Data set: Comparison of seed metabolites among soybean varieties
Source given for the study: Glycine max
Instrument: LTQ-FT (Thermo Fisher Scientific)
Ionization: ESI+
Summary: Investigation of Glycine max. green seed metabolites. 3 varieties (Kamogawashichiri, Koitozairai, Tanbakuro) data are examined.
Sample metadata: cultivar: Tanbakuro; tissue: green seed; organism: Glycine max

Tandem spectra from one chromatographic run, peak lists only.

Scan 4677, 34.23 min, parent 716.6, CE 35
697.4,10000
696.4,6816
698.4,1943
573.5,1721
534.5,1384
535.4,1377
575.5,1008
574.5,767
552.1,410
553.2,346
536.5,224

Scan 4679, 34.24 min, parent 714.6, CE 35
696.3,10000
534.4,1700
573.5,664
574.6,309
516.6,283
552.3,261

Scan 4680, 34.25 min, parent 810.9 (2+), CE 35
736.6,10000
679.9,3357
680.6,3335
737.6,2013
1164.6,1718
788.2,1635
722.7,1344
1165.6,1016
793.3,919
1221.7,905
665.9,841
1065.5,762
666.7,726
727.7,525
1066.5,525
1222.6,469
994.5,409
728.6,407
723.6,318
789.2,315
794.3,306
308.3,283

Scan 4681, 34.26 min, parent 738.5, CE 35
597.5,10000
598.5,3752
306.3,283
304.4,252

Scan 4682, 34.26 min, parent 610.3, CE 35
397.3,10000
448.3,9272
398.3,2686
577.3,2585
449.3,2457
436.2,1597
195.1,1569
365.2,1320
368.1,1199
578.3,847
236.2,758
396.4,704
395.3,483
366.3,379
399.3,374
434.2,291
196.2,278
592.3,266
450.2,264
380.2,252
437.3,235
381.4,231

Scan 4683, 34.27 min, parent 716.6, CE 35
697.4,10000
696.4,4131
698.4,1782
573.5,1429
535.4,1176
534.4,880
575.6,820
574.5,800
553.0,374
552.1,341
536.6,235
517.5,212

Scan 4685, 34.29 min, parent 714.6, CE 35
696.3,10000
534.5,1777
573.5,771
516.4,274
552.0,227
574.5,220

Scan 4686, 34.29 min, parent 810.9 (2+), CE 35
736.6,10000
680.1,5444
737.6,1783
1164.6,1782
722.6,1497
666.1,1427
788.2,1234
1165.5,1095
681.0,983
1065.5,820
793.6,776
1221.6,720
728.1,555
1222.6,477
789.2,419
994.5,408
1166.7,405
667.0,373
1066.5,355
793.0,296
671.4,281
723.8,275

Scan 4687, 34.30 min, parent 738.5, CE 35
597.5,10000
598.5,3567
306.4,512
304.4,229

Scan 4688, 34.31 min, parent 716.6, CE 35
697.4,10000
696.3,6416
573.5,1766
698.4,1473
535.4,1370
534.4,1239
575.5,806
574.5,788
552.1,484
553.2,324
576.6,241

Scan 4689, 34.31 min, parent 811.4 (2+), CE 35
736.5,10000
737.1,8237
679.9,5352
680.7,4023
1164.6,3181
666.1,2803
788.2,2573
722.7,2551
1165.6,1785
1065.5,1702
793.2,1238
1221.6,1093
738.0,1063
1222.6,954
1066.6,799
667.1,750
727.7,728
794.1,699
994.4,665
789.1,605
681.6,593
1166.7,558

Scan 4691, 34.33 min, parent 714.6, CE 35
696.4,10000
534.4,1636
573.5,690
574.5,282
516.5,225
